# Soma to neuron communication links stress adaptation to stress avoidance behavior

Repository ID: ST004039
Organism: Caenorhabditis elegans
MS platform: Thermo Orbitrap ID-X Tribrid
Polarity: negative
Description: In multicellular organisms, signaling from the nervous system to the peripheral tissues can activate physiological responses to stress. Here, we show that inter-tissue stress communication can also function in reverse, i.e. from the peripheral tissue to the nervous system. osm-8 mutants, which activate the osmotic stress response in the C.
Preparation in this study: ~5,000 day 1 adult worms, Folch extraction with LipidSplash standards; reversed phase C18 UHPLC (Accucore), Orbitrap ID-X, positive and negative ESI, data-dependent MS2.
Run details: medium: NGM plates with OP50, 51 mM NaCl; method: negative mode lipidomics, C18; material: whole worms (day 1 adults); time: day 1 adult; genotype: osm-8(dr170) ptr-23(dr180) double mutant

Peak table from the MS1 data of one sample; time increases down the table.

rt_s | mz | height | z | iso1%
1044 | 397.1866 | 8.6e4 | - | -
1044 | 473.2746 | 7.2e4 | - | -
1044 | 403.1606 | 6.9e4 | - | -
1044 | 341.2694 | 6.8e4 | - | -
1044 | 471.2235 | 6.8e4 | - | -
1044 | 471.2597 | 6.5e4 | - | -
1044 | 545.2965 | 5.9e4 | - | -
1044 | 591.3022 | 5.6e4 | - | -
1044 | 457.2804 | 5.6e4 | - | -
1044 | 491.2860 | 5.3e4 | - | -
1044 | 575.3071 | 5.1e4 | - | -
1044 | 435.2596 | 5.1e4 | - | -
1044 | 441.2855 | 5.0e4 | - | -
1044 | 605.3175 | 4.7e4 | - | -
1044 | 455.2648 | 4.4e4 | - | -
1044 | 517.2289 | 4.2e4 | - | -
1044 | 340.2935 | 4.2e4 | - | -
1045 | 652.5882 | 3.0e5 | - | -
1045 | 824.5779 | 1.5e5 | - | -
1045 | 260.1219 | 8.2e4 | - | -
1045 | 274.1376 | 7.4e4 | - | -
1045 | 623.5727 | 7.3e4 | - | -
1045 | 309.1705 | 6.8e4 | - | -
1045 | 325.2020 | 6.5e4 | - | -
1045 | 367.2487 | 5.2e4 | - | -
1045 | 399.1657 | 5.0e4 | - | -
1045 | 577.3226 | 4.5e4 | - | -
1045 | 254.2205 | 4.5e4 | - | -
1045 | 454.1929 | 4.2e4 | - | -
1045 | 397.2591 | 4.2e4 | - | -
1047 | 971.7028 | 2.4e5 | 1 | 56
1047 | 892.6761 | 9.5e4 | - | -
1047 | 475.2909 | 6.3e4 | - | -
1047 | 385.2593 | 6.1e4 | - | -
1047 | 374.1898 | 5.9e4 | - | -
1047 | 383.2436 | 5.6e4 | - | -
1047 | 547.3121 | 5.3e4 | - | -
1047 | 305.1241 | 4.6e4 | - | -
1047 | 299.2226 | 4.5e4 | - | -
1047 | 411.3476 | 4.4e4 | - | -
1047 | 431.2647 | 4.3e4 | - | -
1048 | 667.5515 | 3.2e5 | 1 | 50
1048 | 737.6297 | 3.2e5 | 1 | 54
1048 | 880.6039 | 1.5e5 | - | -
1048 | 349.1501 | 6.7e4 | - | -
1048 | 521.2602 | 5.7e4 | - | -
1048 | 403.2698 | 5.6e4 | - | -
1048 | 415.1606 | 4.7e4 | - | -
1048 | 387.2750 | 4.2e4 | - | -
1050 | 760.5855 | 2.1e5 | 1 | 51
1050 | 682.5261 | 6.9e4 | - | -
1050 | 295.2278 | 5.5e4 | - | -
1050 | 297.2070 | 5.2e4 | - | -
1050 | 256.1998 | 4.9e4 | - | -
1050 | 358.1949 | 4.4e4 | - | -
1051 | 757.6221 | 3.3e5 | 1 | 61
1051 | 844.6865 | 2.1e5 | - | -
1051 | 986.7114 | 1.5e5 | 1 | 59
1051 | 281.1030 | 4.5e4 | - | -
1053 | 770.6063 | 3.2e5 | 1 | 45
1053 | 730.5472 | 2.8e5 | 1 | 56
1053 | 253.1083 | 9.3e4 | - | -
1053 | 1003.7288 | 8.5e4 | - | -
1053 | 789.5881 | 6.4e4 | - | -
1053 | 299.2016 | 4.5e4 | - | -
1054 | 750.5874 | 9.3e4 | - | -
1054 | 369.1552 | 7.2e4 | - | -
1054 | 347.2072 | 5.6e4 | - | -
1054 | 561.3281 | 4.2e4 | - | -
1056 | 787.6323 | 1.6e5 | - | -
1056 | 908.5965 | 8.5e4 | 1 | 54
1056 | 787.3768 | 5.5e4 | - | -
1057 | 888.6689 | 2.1e5 | - | -
1057 | 289.0928 | 5.5e4 | - | -
1059 | 657.5785 | 2.9e5 | - | -
1059 | 705.5674 | 1.5e5 | 1 | 43
1059 | 290.1327 | 4.5e4 | - | -
1060 | 769.6190 | 3.2e5 | - | -
1060 | 704.5960 | 3.2e5 | - | -
1060 | 828.6017 | 2.9e5 | 1 | 49
1060 | 988.7363 | 1.1e5 | - | -
1060 | 782.6096 | 1.0e5 | - | -
1060 | 722.6301 | 9.1e4 | - | -
1062 | 889.6722 | 2.4e5 | - | -
1062 | 868.6034 | 2.3e5 | 1 | 54
1062 | 838.5931 | 1.7e5 | - | -
1062 | 857.6908 | 1.0e5 | - | -
1063 | 824.6164 | 3.2e5 | 1 | 59
1063 | 355.1394 | 6.2e4 | - | -
1065 | 754.6555 | 8.3e4 | - | -
1065 | 766.6183 | 6.0e4 | - | -
1065 | 413.2542 | 6.0e4 | - | -
1065 | 289.0304 | 5.3e4 | - | -
1065 | 683.1008 | 4.4e4 | - | -
1066 | 682.5986 | 3.6e5 | 1 | 45
1066 | 782.6508 | 3.1e5 | 1 | 44
1066 | 752.6405 | 2.6e5 | - | -
1066 | 861.7051 | 2.4e5 | 1 | 53
1066 | 804.4483 | 2.0e5 | - | -
1066 | 796.6663 | 1.8e5 | 1 | 50
1066 | 313.0783 | 1.8e5 | - | -
1066 | 1306.2123 | 1.7e5 | - | -
1066 | 890.8531 | 1.5e5 | - | -
1066 | 756.5426 | 1.4e5 | - | -
1066 | 649.5892 | 1.3e5 | - | -
1066 | 786.5525 | 1.2e5 | - | -
1066 | 726.6250 | 1.0e5 | - | -
1066 | 921.8669 | 7.3e4 | - | -
1066 | 387.0259 | 6.3e4 | - | -
1066 | 371.2436 | 6.0e4 | - | -
1066 | 515.2495 | 5.2e4 | - | -
1068 | 712.6088 | 2.2e5 | - | -
1068 | 725.6053 | 1.2e5 | - | -
1068 | 860.6193 | 8.1e4 | - | -
1068 | 397.3319 | 5.0e4 | - | -
1068 | 436.1820 | 4.7e4 | - | -
1068 | 565.2864 | 4.3e4 | - | -
1068 | 366.2705 | 4.2e4 | - | -
1071 | 361.2229 | 1.1e5 | - | -
1071 | 329.1968 | 5.9e4 | - | -
1071 | 393.2126 | 5.2e4 | - | -
1071 | 535.3121 | 4.8e4 | - | -
1072 | 814.6769 | 2.9e5 | 1 | 62
1072 | 818.5787 | 1.7e5 | - | -
1072 | 842.6714 | 1.4e5 | - | -
1072 | 906.7325 | 8.5e4 | - | -
1072 | 325.2383 | 8.5e4 | - | -
1072 | 501.3068 | 5.9e4 | - | -
1072 | 955.7086 | 5.8e4 | - | -
1072 | 391.2334 | 4.2e4 | - | -
1074 | 968.7007 | 3.4e5 | 1 | 64
1074 | 667.5515 | 2.5e5 | 1 | 41
1074 | 889.6720 | 2.4e5 | - | -
1074 | 868.6037 | 1.6e5 | 1 | 68
1074 | 620.5618 | 1.5e5 | - | -
1074 | 935.7428 | 1.3e5 | - | -
1074 | 477.2702 | 1.0e5 | - | -
1074 | 840.6088 | 9.7e4 | 1 | 45
1074 | 353.2694 | 6.6e4 | - | -
1074 | 427.3061 | 5.3e4 | - | -
1074 | 330.1638 | 4.4e4 | - | -
1076 | 687.5564 | 1.7e5 | - | -
1076 | 694.5982 | 7.9e4 | - | -
1076 | 339.1446 | 6.9e4 | - | -
1076 | 325.2020 | 5.1e4 | - | -
1079 | 985.7189 | 1.8e5 | 1 | 60
1079 | 812.6166 | 1.7e5 | 1 | 55
1079 | 902.6844 | 1.2e5 | - | -
1079 | 719.5825 | 9.6e4 | - | -
1079 | 654.5789 | 9.4e4 | - | -
1079 | 653.6141 | 8.7e4 | - | -
1079 | 906.6918 | 6.3e4 | - | -
1079 | 314.0098 | 5.0e4 | - | -
1079 | 432.9533 | 4.3e4 | - | -
1080 | 858.7023 | 1.6e5 | - | -
1080 | 579.5721 | 1.3e5 | - | -
1080 | 303.1084 | 7.4e4 | - | -
1080 | 369.2643 | 5.4e4 | - | -
1080 | 454.1928 | 4.4e4 | - | -
1082 | 756.6166 | 9.7e4 | - | -
1082 | 696.5961 | 9.6e4 | - | -
1083 | 743.5824 | 9.6e4 | - | -
1085 | 979.7540 | 7.7e4 | - | -
1085 | 936.7459 | 7.2e4 | - | -
1085 | 385.1501 | 6.1e4 | - | -
1085 | 708.5860 | 5.0e4 | - | -
1085 | 437.2389 | 4.8e4 | - | -
1085 | 309.2797 | 4.6e4 | - | -
1086 | 765.6044 | 2.3e5 | - | -
1086 | 369.2827 | 7.1e4 | - | -
1086 | 485.2389 | 6.3e4 | - | -
1086 | 457.2077 | 6.2e4 | - | -
1086 | 371.2800 | 5.7e4 | - | -
1086 | 531.2445 | 5.3e4 | - | -
1086 | 339.1810 | 5.0e4 | - | -
1086 | 270.2154 | 4.5e4 | - | -
1086 | 290.1324 | 4.2e4 | - | -
1088 | 277.1292 | 8.2e4 | - | -
1088 | 545.2966 | 5.1e4 | - | -
1088 | 408.1510 | 5.0e4 | - | -
1088 | 485.2752 | 4.9e4 | - | -
1088 | 353.1966 | 4.6e4 | - | -
1088 | 591.3388 | 4.3e4 | - | -
1088 | 349.1865 | 4.2e4 | - | -
1089 | 730.6349 | 1.9e5 | - | -
1089 | 475.2182 | 9.3e4 | - | -
1089 | 255.1600 | 7.4e4 | - | -
1089 | 413.1815 | 7.4e4 | - | -
1089 | 434.2110 | 6.3e4 | - | -
1089 | 299.2226 | 6.0e4 | - | -
1089 | 305.1241 | 5.0e4 | - | -
1089 | 684.5415 | 4.7e4 | - | -
1089 | 413.2906 | 4.6e4 | - | -
1089 | 441.3218 | 4.3e4 | - | -
1091 | 683.6383 | 3.6e5 | - | -
1091 | 736.6455 | 2.9e5 | - | -
1091 | 644.5750 | 2.6e5 | - | -
1091 | 608.5974 | 2.0e5 | - | -
1091 | 882.6192 | 1.8e5 | 1 | 58
1091 | 750.6217 | 9.6e4 | - | -
1091 | 903.6878 | 9.0e4 | - | -
1091 | 341.2330 | 8.7e4 | - | -
1091 | 519.2444 | 5.7e4 | - | -
1091 | 258.1061 | 5.0e4 | - | -
1091 | 501.2338 | 4.5e4 | - | -
1092 | 1028.7672 | 1.0e5 | - | -
1092 | 770.6059 | 8.2e4 | - | -
1094 | 655.5514 | 3.2e5 | - | -
1094 | 894.3686 | 2.7e5 | - | -
1094 | 481.2289 | 7.2e4 | - | -
1094 | 401.2541 | 5.5e4 | - | -
1095 | 917.7317 | 2.8e5 | 1 | 67
1095 | 313.0784 | 2.6e5 | - | -
1095 | 271.1914 | 1.2e5 | - | -
1095 | 299.0060 | 7.4e4 | - | -
1095 | 561.2915 | 6.8e4 | - | -
1095 | 399.1657 | 6.3e4 | - | -
1095 | 256.1998 | 5.3e4 | - | -
1095 | 383.1708 | 5.1e4 | - | -
1095 | 283.0285 | 5.0e4 | - | -
1095 | 473.2014 | 4.7e4 | - | -
1095 | 346.1586 | 4.6e4 | - | -
1095 | 452.1770 | 4.3e4 | - | -
1097 | 934.8800 | 3.4e5 | 1 | 43
1097 | 726.6240 | 2.6e5 | - | -
1097 | 906.8474 | 2.0e5 | 1 | 57
1097 | 739.6216 | 1.7e5 | 1 | 45
1097 | 742.6186 | 1.7e5 | - | -
1097 | 932.7402 | 1.6e5 | 1 | 72
1097 | 738.6247 | 1.4e5 | - | -
1097 | 768.6357 | 8.3e4 | - | -
1097 | 280.2362 | 8.1e4 | - | -
1097 | 875.7205 | 8.0e4 | - | -
1097 | 335.1710 | 7.8e4 | - | -
1097 | 257.2396 | 7.1e4 | - | -
1097 | 270.2518 | 5.9e4 | - | -
1097 | 724.6098 | 5.5e4 | - | -
1097 | 355.2487 | 4.9e4 | - | -
1097 | 498.2187 | 4.8e4 | - | -
1098 | 780.5813 | 2.6e5 | 1 | 63
1098 | 810.6826 | 2.4e5 | - | -
1098 | 874.6348 | 2.2e5 | - | -
1098 | 656.5756 | 1.4e5 | - | -
1098 | 782.6571 | 1.3e5 | - | -
1098 | 417.2490 | 9.6e4 | - | -
1098 | 517.2652 | 8.8e4 | - | -
1098 | 768.6724 | 8.0e4 | - | -
1098 | 385.2956 | 6.9e4 | - | -
1098 | 817.6193 | 5.9e4 | - | -
1098 | 391.2333 | 5.2e4 | - | -
1098 | 479.2493 | 5.2e4 | - | -
1098 | 509.2602 | 4.9e4 | - | -
1098 | 358.1950 | 4.8e4 | - | -
1098 | 295.1550 | 4.2e4 | - | -
1100 | 824.6606 | 3.3e5 | 1 | 51
1100 | 547.3123 | 6.2e4 | - | -
1100 | 416.0216 | 5.5e4 | - | -
1101 | 804.6714 | 2.5e5 | - | -
1101 | 840.6903 | 1.6e5 | - | -
1101 | 758.5784 | 1.3e5 | 1 | 44
1101 | 766.6627 | 1.0e5 | - | -
1101 | 758.4700 | 7.1e4 | - | -
1103 | 887.7215 | 2.8e5 | 1 | 56
1104 | 708.6145 | 1.6e5 | - | -
1106 | 966.7518 | 1.3e5 | 1 | 61
1106 | 826.6325 | 8.3e4 | 1 | 72
1106 | 758.9723 | 4.8e4 | - | -
1108 | 1016.7676 | 8.4e4 | - | -
1111 | 771.4779 | 1.6e5 | 2 | 101
1111 | 651.6036 | 7.1e4 | - | -
1111 | 283.2552 | 4.9e4 | - | -
1111 | 993.7710 | 4.9e4 | - | -
1111 | 403.2698 | 4.7e4 | - | -
1112 | 949.7572 | 6.8e4 | - | -
1112 | 313.2020 | 6.0e4 | - | -
1112 | 397.2229 | 5.8e4 | - | -
1112 | 390.1847 | 5.7e4 | - | -
1112 | 299.2227 | 5.6e4 | - | -
1112 | 425.3269 | 5.4e4 | - | -
1112 | 325.1292 | 5.2e4 | - | -
1112 | 431.2647 | 5.1e4 | - | -
1112 | 273.1707 | 5.0e4 | - | -
1112 | 468.2814 | 4.7e4 | - | -
1112 | 399.2749 | 4.3e4 | - | -
1112 | 339.2538 | 4.2e4 | - | -
1112 | 413.3270 | 4.2e4 | - | -
1114 | 707.5826 | 2.5e5 | 1 | 54
1114 | 876.6473 | 1.3e5 | - | -
1114 | 397.1865 | 7.7e4 | - | -
1114 | 533.2602 | 6.7e4 | - | -
1114 | 311.1135 | 6.3e4 | - | -
1114 | 521.2603 | 5.5e4 | - | -
1114 | 367.2851 | 5.4e4 | - | -
1114 | 387.2385 | 5.3e4 | - | -
1114 | 341.2693 | 4.9e4 | - | -
1114 | 436.1821 | 4.8e4 | - | -
1114 | 360.1742 | 4.6e4 | - | -
1114 | 591.3022 | 4.4e4 | - | -
1115 | 794.5965 | 1.5e5 | - | -
1115 | 992.7671 | 7.6e4 | - | -
1115 | 329.2333 | 7.1e4 | - | -
1115 | 427.2334 | 6.1e4 | - | -
1115 | 429.1764 | 5.3e4 | - | -
1115 | 441.2128 | 5.2e4 | - | -
1115 | 471.2233 | 5.2e4 | - | -
1115 | 683.1008 | 5.1e4 | - | -
1115 | 531.2444 | 5.0e4 | - | -
1115 | 270.2155 | 4.9e4 | - | -
1115 | 421.2440 | 4.8e4 | - | -
1115 | 254.2205 | 4.5e4 | - | -
1115 | 357.2644 | 4.5e4 | - | -
1115 | 388.2055 | 4.3e4 | - | -
1115 | 413.2905 | 4.3e4 | - | -
1117 | 271.0823 | 4.9e4 | - | -
1117 | 391.2334 | 4.5e4 | - | -
1118 | 685.6095 | 3.6e5 | - | -
1118 | 313.0783 | 2.2e5 | - | -
1118 | 980.7674 | 2.0e5 | 1 | 65
1120 | 782.5965 | 1.2e5 | - | -
1120 | 954.7516 | 1.2e5 | 1 | 66
1120 | 901.7368 | 9.8e4 | - | -
1121 | 715.6202 | 2.4e5 | - | -
1121 | 652.6240 | 2.2e5 | - | -
1121 | 317.9766 | 7.3e4 | - | -
1121 | 1493.9480 | 5.2e4 | 1 | 91
1123 | 305.0230 | 1.6e5 | - | -
1123 | 418.2161 | 5.9e4 | - | -
1123 | 475.2908 | 5.5e4 | - | -
1123 | 501.2336 | 5.4e4 | - | -
1123 | 531.3172 | 4.9e4 | - | -
1123 | 258.1062 | 4.6e4 | - | -
1123 | 300.1532 | 4.5e4 | - | -
1124 | 634.6119 | 3.5e5 | - | -
1124 | 778.6169 | 3.4e5 | 1 | 53
1124 | 776.6373 | 2.5e5 | - | -
1124 | 814.5838 | 1.7e5 | - | -
1124 | 810.6824 | 1.6e5 | - | -
1124 | 680.6193 | 1.6e5 | - | -
1124 | 711.6334 | 1.4e5 | - | -
1124 | 740.6405 | 9.7e4 | - | -
1124 | 383.2436 | 6.1e4 | - | -
1124 | 325.2747 | 5.1e4 | - | -
1124 | 339.1810 | 5.0e4 | - | -
1124 | 346.1586 | 4.9e4 | - | -
1124 | 399.9793 | 4.8e4 | - | -
1124 | 561.3278 | 4.2e4 | - | -
1126 | 814.6322 | 2.1e5 | 1 | 57
1126 | 413.2177 | 9.2e4 | - | -
1126 | 463.2546 | 4.7e4 | - | -
1126 | 399.3296 | 4.3e4 | - | -
1126 | 551.2708 | 4.2e4 | - | -
1127 | 856.6325 | 3.2e5 | - | -
1127 | 838.6749 | 3.0e5 | 1 | 52
1127 | 651.5568 | 1.9e5 | - | -
1127 | 291.1449 | 7.6e4 | - | -
1129 | 759.4779 | 1.2e5 | 2 | 120
1129 | 695.5830 | 1.2e5 | 1 | 51
1129 | 1006.7832 | 8.1e4 | 1 | 63
1129 | 457.2076 | 5.3e4 | - | -
1129 | 383.2072 | 4.4e4 | - | -
1130 | 1002.7517 | 1.8e5 | 1 | 71
1130 | 980.7672 | 1.1e5 | - | -
1130 | 840.6478 | 5.5e4 | - | -
1132 | 968.7670 | 1.0e5 | 1 | 82
1132 | 393.2127 | 4.4e4 | - | -
1134 | 1014.7880 | 4.8e4 | - | -
1134 | 724.6274 | 4.4e4 | - | -
1135 | 772.4860 | 2.7e5 | 2 | 106
1135 | 1030.7792 | 1.1e5 | 1 | 74
1138 | 779.6763 | 3.6e5 | 1 | 65
1140 | 838.6222 | 3.1e5 | 1 | 67
1140 | 820.6640 | 2.5e5 | - | -
1140 | 313.0784 | 2.2e5 | - | -
1140 | 800.6767 | 1.9e5 | - | -
1140 | 330.1638 | 4.7e4 | - | -
1140 | 343.2487 | 4.3e4 | - | -
1141 | 828.6483 | 9.4e4 | 1 | 68
1143 | 1016.7678 | 3.4e5 | 1 | 69
1143 | 773.6618 | 2.6e5 | 1 | 53
1143 | 665.5724 | 2.5e5 | - | -
1143 | 709.5985 | 1.1e5 | 1 | 47
1143 | 852.6904 | 9.9e4 | - | -
1143 | 1004.7675 | 8.0e4 | - | -
1143 | 978.7518 | 5.4e4 | - | -
1144 | 959.7543 | 4.8e4 | - | -
1144 | 469.0289 | 4.4e4 | - | -
1144 | 441.2492 | 4.3e4 | - | -
1146 | 884.4541 | 3.5e5 | 1 | 47
1146 | 811.7026 | 2.8e5 | 1 | 70
1146 | 994.7834 | 2.2e5 | 1 | 81
1146 | 387.0259 | 8.7e4 | - | -
1146 | 966.7516 | 7.9e4 | - | -
1146 | 783.6349 | 4.9e4 | - | -
1146 | 415.3063 | 4.3e4 | - | -
1147 | 968.7666 | 9.8e4 | - | -
1147 | 1495.9646 | 9.0e4 | 1 | 76
1147 | 754.6558 | 6.1e4 | - | -
1147 | 766.9879 | 4.6e4 | - | -
1147 | 479.4830 | 4.3e4 | - | -
1149 | 800.6764 | 2.7e5 | 1 | 57
